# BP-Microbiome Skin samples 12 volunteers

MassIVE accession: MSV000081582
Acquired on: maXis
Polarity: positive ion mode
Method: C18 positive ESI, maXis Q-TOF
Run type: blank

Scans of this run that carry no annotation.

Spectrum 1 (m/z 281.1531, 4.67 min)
95.082|7094 108.042|6127 117.066|5804 123.043|5590 130.076|6560 133.098|8814 145.059|4837 146.071|5053 165.092|7847 181.066|6560 187.115|8060 205.088|6020 207.100|4944 211.079|10000 213.093|5267 239.108|4300 240.105|6560 244.183|4837 246.094|5913 255.028|1827

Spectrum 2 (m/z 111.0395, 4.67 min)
86.977|8374 88.002|7500 97.029|6377 102.032|6123 109.130|2500 111.043|10000

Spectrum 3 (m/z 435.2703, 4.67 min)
115.076|4143 141.076|2285 161.106|2333 170.916|2000 177.057|2571 189.115|2000 207.103|2095 207.143|2285 227.083|1904 227.130|6333 229.155|2571 237.188|2715 239.173|2524 277.186|3667 280.026|2571 283.156|1857 292.175|2285 295.188|2666 296.124|1761 305.196|3142 336.182|2476 348.215|2000 359.147|2620 384.196|2047 385.188|2715 388.140|3047 396.056|2571 399.232|2524 400.253|2476 403.122|2571 417.305|1761 419.283|1857 421.133|2428 425.260|1904 433.260|3713 435.271|10000

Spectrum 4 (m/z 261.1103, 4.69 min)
97.097|2140 113.059|3501 127.827|233 139.039|2335 144.846|817 149.059|1985 188.077|2607 193.083|662 218.094|1907 227.161|3501 245.178|1635 261.112|10000

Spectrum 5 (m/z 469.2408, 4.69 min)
110.104|3063 111.043|2658 137.060|2927 151.120|2613 170.991|2927 171.983|2658 175.076|2253 183.107|5000 187.113|2477 204.132|2882 225.072|2523 225.115|3289 227.176|2342 233.078|2523 235.122|2342 236.120|2791 238.095|2207 244.127|2613 253.132|2837 257.194|2658 261.134|2927 269.136|2658 277.161|4188 315.150|2296 318.207|2342 325.174|2432 327.193|2432 341.209|2568 383.275|2746 413.227|2882 416.244|2746 425.297|2207 432.308|2253 467.207|2972 467.255|4460 469.243|10000

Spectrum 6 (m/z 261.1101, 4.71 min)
90.907|243 107.970|3198 123.944|1458 138.051|2307 153.022|2227 153.965|486 170.963|2389 185.131|3562 189.131|1458 194.964|1578 198.119|486 206.845|891 227.161|2024 228.208|2146 239.074|2590 243.112|688 245.176|1943 248.128|1821 261.112|10000

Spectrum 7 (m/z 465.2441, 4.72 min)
123.081|2429 127.114|2324 140.075|2360 149.026|3804 149.061|3557 159.119|2007 165.097|2781 167.032|1936 170.916|2360 171.125|2360 184.096|1971 189.120|2007 193.014|1936 193.086|2817 203.131|2253 212.143|1936 227.125|2534 227.157|2253 228.135|1971 233.197|1902 243.118|1971 245.140|3872 246.150|2394 249.109|2218 259.153|3733 266.154|1936 291.177|2007 341.099|2324 406.246|2360 411.289|2218 429.249|5669 447.261|2007 448.175|2007 463.189|2078 463.266|2429 465.244|10000

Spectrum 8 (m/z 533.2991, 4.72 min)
79.054|7620 101.065|5904 111.076|4954 118.083|5145 125.102|6095 153.123|5336 157.085|5526 159.116|4668 169.083|6667 179.153|6571 185.123|6381 191.003|6190 199.096|5050 201.093|6095 223.132|5431 225.075|5431 225.111|5145 227.135|5336 234.078|5336 282.123|5717 283.150|10000 287.053|5904 313.212|5145 319.098|4764 337.185|4954 342.227|7429 363.663|5622 379.207|5999 443.235|5240 451.227|5336 470.280|4954 476.170|4859 478.295|5240 481.321|5336 497.288|5999 515.292|5240

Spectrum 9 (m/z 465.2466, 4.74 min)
93.067|2264 99.046|2734 105.034|2350 109.068|2222 121.953|2649 123.043|2222 125.060|2734 140.065|2094 149.027|2734 177.128|2051 193.056|2264 193.078|2307 227.129|2136 238.150|2778 247.127|2820 249.119|3418 261.118|2307 263.068|2222 265.136|2264 273.143|2734 279.155|2864 323.230|2778 333.200|2222 341.110|2307 359.260|2864 394.112|2136 395.163|2522 427.275|2222 429.251|3247 447.161|2607 447.241|2222 448.272|2264 455.507|2820 463.258|2179 463.305|2222 465.241|10000

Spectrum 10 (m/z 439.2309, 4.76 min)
83.047|1656 107.047|2208 115.114|1687 117.089|1472 121.101|1595 123.085|1595 159.079|1902 165.090|1381 173.155|1748 181.093|2423 189.169|2208 193.149|1565 197.140|1810 202.004|1963 223.137|2576 225.116|1472 230.161|2025 241.138|1472 245.140|1626 267.156|1656 269.139|1442 271.096|1533 274.149|2086 283.145|1932 289.104|2546 315.136|1718 329.194|1841 333.214|1533 340.978|1533 399.808|1595 419.254|1565 419.311|1565 420.248|1411 420.281|1748 437.239|2729 439.229|10000

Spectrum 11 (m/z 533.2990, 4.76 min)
85.032|4772 107.084|5075 108.088|4470 123.077|4316 130.119|4014 147.118|4772 184.079|5075 191.102|4470 210.080|5530 217.138|3863 219.093|5758 225.063|5456 245.134|3863 255.167|5000 269.172|3788 273.139|4619 293.136|4395 307.179|4091 324.171|4698 325.178|5075 355.142|6516 387.198|4165 387.234|6135 393.236|5149 407.167|4698 411.806|5530 417.218|5907 435.218|4165 477.307|9395 481.713|4091 495.325|10000 497.339|6893 499.311|5000 513.277|3863 531.254|5302 531.296|7270

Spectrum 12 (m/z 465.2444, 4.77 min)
105.036|7373 107.082|4575 125.060|3813 135.043|3306 141.093|3728 142.084|5083 149.055|6104 154.133|4067 193.080|8477 194.156|6016 225.149|3474 233.099|3389 237.086|5000 247.127|4153 251.128|3899 261.095|3813 268.090|4661 290.096|3474 341.106|3220 349.202|3560 351.219|4153 363.254|4153 367.018|3982 369.082|3813 374.956|5591 376.285|3474 394.708|4321 401.260|4153 405.216|3899 427.300|3474 445.279|3560 447.253|4915 449.202|3728 460.088|3306 463.235|10000 463.287|8135

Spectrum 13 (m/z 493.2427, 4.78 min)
95.088|1906 99.046|1520 123.085|1575 123.100|1464 127.111|1741 134.093|1464 140.065|1437 168.138|1381 171.147|2238 189.139|1658 189.158|1630 193.130|1437 235.113|1658 247.074|1824 249.104|2458 269.185|1989 302.109|1547 305.132|3674 306.135|1520 309.165|1685 330.093|1906 332.695|1520 356.139|1575 387.247|1520 416.227|1603 421.701|1768 425.236|1492 431.101|1741 443.266|1768 468.415|1851 473.285|1520 490.264|1630 490.297|1879 491.220|1492 491.249|1685 493.243|10000

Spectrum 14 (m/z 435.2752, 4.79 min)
101.057|4140 112.860|4920 141.090|3828 173.114|4375 179.070|4765 182.164|3748 188.134|3435 203.060|3905 205.085|4218 217.149|3670 225.119|3983 225.146|3983 227.132|7496 229.141|4920 235.162|3435 245.134|5076 246.137|4295 249.109|3670 251.125|4295 261.153|4060 263.126|4295 289.148|3983 291.153|3045 311.164|5310 319.161|3905 398.267|3280 399.237|10000 400.242|3280 415.267|3123 416.219|3280 417.246|3358 419.246|3045 421.222|3828 433.052|3045 433.226|4060 433.256|3280

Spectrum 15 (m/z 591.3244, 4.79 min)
105.053|7090 139.076|6203 143.102|8106 153.093|7726 166.059|7726 167.073|8106 168.076|6079 177.091|5951 186.106|7218 189.112|6079 199.110|6711 203.122|5951 214.116|6203 224.128|8106 227.041|7726 228.139|6203 245.135|6203 277.186|6459 297.151|6839 337.196|7090 343.188|6839 348.200|6839 349.146|6331 362.231|5951 365.231|7090 369.227|6839 402.180|6962 455.235|7090 472.230|5951 480.366|6079 540.329|8106 554.319|5951 573.282|9497 576.350|5951 589.154|10000 589.294|7090

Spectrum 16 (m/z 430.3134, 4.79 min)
93.069|6846 94.075|6304 101.023|6523 123.045|10000 123.113|6411 126.100|6196 133.086|5977 163.116|6411 166.131|6631 179.105|6196 180.080|6738 187.138|8042 189.134|6411 202.095|5762 205.122|6738 212.154|8042 219.120|6304 227.128|5869 239.163|5977 243.121|6631 252.156|7935 253.148|6304 253.183|6196 271.158|8262 277.216|6958 295.217|6411 343.199|8369 351.301|8262 377.264|5542 384.225|5654 393.220|8804 395.279|8369 396.281|6089 412.250|8042 413.248|6958 414.259|8589

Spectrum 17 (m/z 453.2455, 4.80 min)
78.097|2769 99.042|2231 121.101|1942 128.086|3018 133.061|3018 133.100|2810 159.116|2520 161.129|2231 161.151|2356 165.085|2561 177.089|2148 183.110|2396 208.128|2810 210.118|1942 219.105|2231 233.072|2025 244.189|2025 265.136|2356 268.171|2603 301.153|2810 361.173|2686 365.098|1984 369.128|2314 371.262|2686 377.260|2314 383.088|2396 399.242|2396 419.194|2107 433.255|1984 435.297|2273 435.372|2396 437.236|2067 438.226|2231 450.311|2107 451.725|2727 453.250|10000

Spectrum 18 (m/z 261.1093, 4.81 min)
97.922|953 113.059|10000 153.086|5556 182.973|4760 183.072|6189 183.196|3175 184.976|2698 191.140|6982 193.100|5713 227.167|7775

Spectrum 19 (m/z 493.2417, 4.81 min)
83.049|2372 89.019|2117 95.087|2007 133.102|1935 137.056|1935 161.095|2117 165.087|1935 167.132|2335 181.053|2482 181.087|1935 209.119|2335 227.161|2080 237.087|2007 267.126|2153 268.963|1862 275.137|2153 286.117|1935 291.204|2080 292.199|1970 336.091|2227 341.231|1935 377.223|2043 420.240|2117 436.326|2335 455.256|1898 457.292|2080 459.272|3906 472.347|2408 473.281|2117 474.363|1898 475.200|1970 490.297|2773 491.239|2043 491.269|2993 491.308|2920 493.241|10000

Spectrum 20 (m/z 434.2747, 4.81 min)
81.068|9316 99.044|7158 107.086|7842 123.043|5796 137.063|5684 143.107|6479 145.102|5566 149.061|6479 153.093|7954 172.105|8184 177.091|7158 178.085|5908 189.114|7954 190.111|5566 195.099|8066 196.134|6250 209.110|7158 212.085|5908 213.779|6704 225.122|8184 227.131|9546 234.120|7158 239.182|5566 245.140|7388 246.112|9658 314.674|6592 317.169|9204 339.342|7954 351.219|6021 379.195|6138 399.238|7158 400.233|10000 415.309|7500 426.199|5796 432.200|6021 432.268|8750

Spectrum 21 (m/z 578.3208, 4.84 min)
99.084|7661 139.041|5637 151.075|7125 155.085|5530 199.112|7342 217.158|5637 223.125|6064 226.111|5106 227.128|5851 228.128|7448 237.148|6170 265.029|5106 266.183|5958 267.151|6276 293.127|6382 318.182|7231 332.148|6064 357.089|6912 374.221|6064 383.049|5530 415.247|5424 419.252|6488 429.242|5958 448.272|7125 475.229|6276 501.228|5745 505.322|6064 521.325|5637 522.338|7448 529.194|6488 529.235|5318 532.350|6170 544.793|5637 559.381|10000 575.347|7342 576.328|5530

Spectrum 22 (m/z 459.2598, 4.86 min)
99.046|4586 123.123|6972 132.120|5414 137.953|8257 151.112|4129 161.129|4404 163.040|4038 187.149|5047 189.142|6238 193.086|4219 205.079|3853 211.104|5505 213.114|5596 219.155|4495 227.132|5962 245.144|3762 253.144|10000 254.146|5138 255.139|4404 266.144|5047 271.155|6608 281.175|6144 281.212|4038 308.191|5138 315.224|3762 344.021|4129 351.182|7342 382.132|4313 391.205|4680 391.256|4680 423.255|5871 425.240|5047 439.218|3762 441.247|4771 441.303|4680 442.284|5047

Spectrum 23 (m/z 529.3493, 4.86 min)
125.100|1802 127.107|2012 141.088|1592 143.083|1862 159.129|2433 167.068|1652 175.107|1652 181.133|2012 185.115|1862 189.093|1592 193.094|1592 197.015|1711 219.137|1592 227.122|1561 238.156|1742 245.137|1532 248.160|1982 259.119|2133 272.171|1652 295.184|1682 302.068|1862 309.057|1592 323.177|1652 361.160|1682 395.273|2102 397.252|1652 415.226|1592 416.147|1621 453.663|1532 495.246|1711 509.099|1921 509.290|1802 511.333|3274 519.001|1621 526.351|1592 529.351|10000

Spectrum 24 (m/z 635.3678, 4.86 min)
95.051|7219 99.044|7111 135.077|6445 139.151|6667 143.100|5444 161.083|5996 171.103|5888 172.805|5666 225.108|6110 227.129|6332 245.131|6445 248.075|6110 279.092|6667 291.160|5553 310.236|8442 317.126|6223 335.193|7219 349.210|6223 353.036|6332 374.210|6775 377.251|6445 411.214|6223 411.710|6332 413.200|7663 413.237|7663 414.243|6553 425.272|6110 447.228|8999 461.227|7111 519.516|6445 532.983|7111 538.298|5888 617.351|5774 619.342|10000 620.319|5553 633.352|7219

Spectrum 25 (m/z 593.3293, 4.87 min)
119.088|4143 123.078|3857 140.068|4500 145.107|4644 155.082|3928 173.095|4714 175.042|4214 185.074|4429 189.123|3999 209.082|3787 223.090|4644 227.125|4570 239.044|3928 242.140|4785 245.140|10000 247.133|4214 275.138|4072 291.153|3857 298.080|3787 303.159|3928 321.172|3787 326.211|4285 355.198|4285 367.205|4570 397.149|5786 399.141|4785 491.263|3928 523.284|4429 530.151|4714 555.278|3999 555.391|3928 573.305|4214 583.287|3857 590.391|5073 591.339|4714 591.387|4856

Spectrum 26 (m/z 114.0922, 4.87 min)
83.035|244 114.091|10000

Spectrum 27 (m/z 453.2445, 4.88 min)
107.086|1617 119.084|1552 137.153|2079 143.069|1914 162.051|1287 167.073|1584 183.107|1287 187.070|1254 194.134|2145 204.180|1716 205.116|1387 227.141|1650 231.176|1848 233.075|1716 233.160|1749 245.146|2079 265.155|3235 280.156|1947 289.189|2046 311.192|1287 313.223|1584 318.093|1486 334.198|1914 341.110|1749 359.162|1947 365.934|1815 369.212|1453 371.201|1617 397.232|1287 418.225|1848 426.302|1782 435.269|1387 435.343|1453 451.274|1320 451.282|2573 453.242|10000

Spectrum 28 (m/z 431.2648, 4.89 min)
107.088|3809 111.076|3469 123.111|4829 125.097|4082 127.112|4285 133.067|5034 151.078|3130 153.086|2856 159.111|3062 170.124|3401 173.093|3062 175.097|2993 181.050|3198 187.132|6396 188.132|3538 195.136|3401 207.134|3401 209.064|3469 217.088|3264 227.126|10000 244.170|3809 245.142|6870 247.080|3264 263.081|2925 269.198|3877 272.082|2856 273.159|3469 284.076|4353 307.183|3130 319.222|3538 413.246|5645 415.269|3743 421.207|3062 425.682|3674 429.168|3469 429.221|4421

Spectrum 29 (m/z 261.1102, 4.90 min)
95.088|1223 123.120|2141 125.058|1315 125.093|1591 126.051|1437 128.113|2080 159.091|1499 163.045|1835 164.941|1467 200.197|1621 217.111|1254 218.996|1467 245.097|612 253.085|1652 261.111|10000

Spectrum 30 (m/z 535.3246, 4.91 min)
91.075|2864 107.051|2330 109.105|2524 119.088|2476 153.090|2864 172.103|2524 173.043|2427 179.129|2671 180.088|2961 184.075|3154 189.131|2476 193.125|3301 209.122|2573 211.173|2330 215.153|2379 249.147|2766 253.142|2524 253.179|2913 263.036|3059 279.205|2330 320.145|2427 333.205|2671 335.177|2476 344.183|2379 419.242|3542 462.235|2766 477.285|3108 501.232|2671 501.301|2913 514.295|2671 523.133|2427 532.319|2476 533.266|4563 533.308|4563 533.348|2961 535.323|10000

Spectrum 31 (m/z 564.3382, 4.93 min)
101.057|4320 111.087|5599 134.102|4641 143.110|4080 175.113|4478 184.075|4160 184.123|4080 197.082|4320 209.099|4559 217.146|4880 219.181|5680 227.131|4641 229.146|5120 235.122|4718 245.156|4160 247.174|4799 249.146|4559 255.164|4478 288.162|5120 303.158|4478 323.202|5038 340.237|4799 341.195|5038 357.205|4241 362.148|4401 367.262|4320 385.301|4160 481.281|4641 489.683|5761 527.333|10000 528.280|5441 529.322|4718 529.377|4320 543.374|4080 561.316|9683 562.337|5599

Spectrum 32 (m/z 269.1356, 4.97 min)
93.069|1443 99.082|1410 109.099|2147 113.057|1879 139.071|1846 139.144|2249 157.102|2281 163.871|2316 177.976|1376 193.163|2383 196.114|2517 208.145|369 209.156|1711 217.201|1510 223.137|2114 231.164|1343 250.171|1544 251.166|2954 261.140|2483 266.764|906 266.910|1611 269.135|10000

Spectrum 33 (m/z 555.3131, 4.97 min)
109.064|2795 123.082|2417 126.103|2844 140.063|3081 140.091|2844 153.091|2654 153.125|2512 166.098|2417 173.140|2465 186.141|3982 188.208|2654 195.127|3032 207.125|2939 209.133|2749 211.103|3364 215.101|2559 227.179|3792 237.175|3508 251.030|2417 253.094|2465 263.152|2795 303.196|2369 305.207|2891 307.183|3318 351.290|2749 363.080|3982 381.215|3364 395.211|4360 435.305|2465 501.227|4880 501.332|2512 509.245|2986 520.319|2703 535.777|2417 553.265|3838 555.314|10000

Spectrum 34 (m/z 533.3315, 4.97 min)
107.082|3313 109.062|3140 125.089|3430 149.095|3198 151.114|5815 153.095|3140 165.067|3953 173.080|3604 178.095|3022 189.110|6743 193.125|3430 213.120|3081 218.138|3257 227.127|10000 234.784|3140 235.107|3489 249.141|3081 251.128|3779 261.104|2966 272.158|4011 293.216|3604 313.209|3140 352.225|3022 353.163|3081 358.928|3430 359.234|3198 361.082|4827 373.220|5000 377.270|2966 419.251|3838 510.578|3372 513.281|3896 513.331|3547 514.313|3022 516.303|3547 519.248|3313

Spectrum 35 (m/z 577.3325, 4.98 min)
125.098|5522 127.073|2896 140.070|3845 155.113|2671 168.115|2578 207.131|2715 213.114|2896 214.105|2625 217.138|2715 227.127|7241 228.137|2896 232.123|2896 235.104|2534 252.162|2761 259.114|3076 281.132|2942 356.177|2761 363.216|4480 383.207|3257 384.217|2534 389.245|4343 401.200|3032 402.218|2761 461.274|2942 464.281|3123 521.338|2625 539.286|4661 541.064|2671 541.307|3394 543.309|2671 557.294|4480 558.293|3892 561.348|3032 574.300|2625 575.335|2625 577.335|10000

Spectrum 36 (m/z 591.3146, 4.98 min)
93.077|5449 99.062|6343 151.075|4390 164.115|5205 165.059|4634 167.088|4958 171.100|4229 189.112|5449 212.122|4229 213.115|8047 217.149|5039 227.092|5039 227.135|10000 237.157|5122 245.140|7153 246.144|4634 249.103|4390 277.212|4309 291.143|4473 307.155|4878 347.184|4714 355.127|4553 367.243|4309 368.273|4634 375.199|4553 387.205|4553 399.237|9673 401.218|7969 415.253|5693 419.141|4390 423.286|4797 475.264|5283 530.338|5283 539.323|4797 558.295|8701 574.338|4553

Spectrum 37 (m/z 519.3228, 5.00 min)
91.058|6760 99.044|6760 109.102|5091 133.063|6018 133.100|5185 147.044|4537 153.093|5276 161.106|4352 170.080|7129 173.095|5369 187.116|7129 195.144|5091 197.115|4352 199.149|4721 208.005|4258 251.090|4721 269.137|5369 305.217|5460 308.141|6850 315.161|4627 333.152|5276 334.107|6108 337.192|6941 342.157|5739 349.191|4443 367.666|4258 401.212|5276 419.236|4352 442.164|5648 449.202|4352 462.286|6850 484.356|5185 485.328|4537 499.285|5554 507.508|10000 516.302|4443

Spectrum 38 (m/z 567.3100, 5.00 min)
128.059|3252 142.096|4417 158.087|2883 163.103|3130 173.140|3496 179.070|3005 184.126|3066 193.122|3496 193.152|3557 210.086|3682 220.101|3435 269.133|4907 305.172|3804 315.192|2883 318.217|2944 319.193|3621 336.003|2761 353.103|4663 361.214|3313 363.197|3191 365.227|2883 379.203|3191 393.193|3435 401.017|3066 405.256|3621 422.186|3130 436.713|3743 439.238|3557 457.252|3066 549.266|2883 555.035|3005 564.220|3191 565.252|3066 565.327|8896 565.362|3005 567.316|10000

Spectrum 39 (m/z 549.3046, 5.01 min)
95.047|7822 123.082|6540 153.090|6540 165.097|8591 175.102|7822 189.115|6412 211.136|7694 217.149|6797 220.142|6669 227.197|6540 231.206|6284 232.126|7694 251.128|8206 263.229|6284 279.162|7437 287.144|8462 301.143|8206 306.152|6156 307.228|6669 309.189|10000 333.167|6925 341.179|6156 342.238|6797 357.171|6925 373.222|6156 450.264|7694 452.199|7309 460.186|8334 473.251|7694 508.258|6540 508.984|6797 519.506|6412 531.294|6156 533.231|6797 546.302|6412 547.353|9103

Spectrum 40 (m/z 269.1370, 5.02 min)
181.098|1514 193.199|950 196.226|1246 197.154|1306 198.948|1572 230.116|1483 235.165|564 241.806|415 245.081|2374 250.863|1454 251.163|1276 253.114|1543 269.136|10000
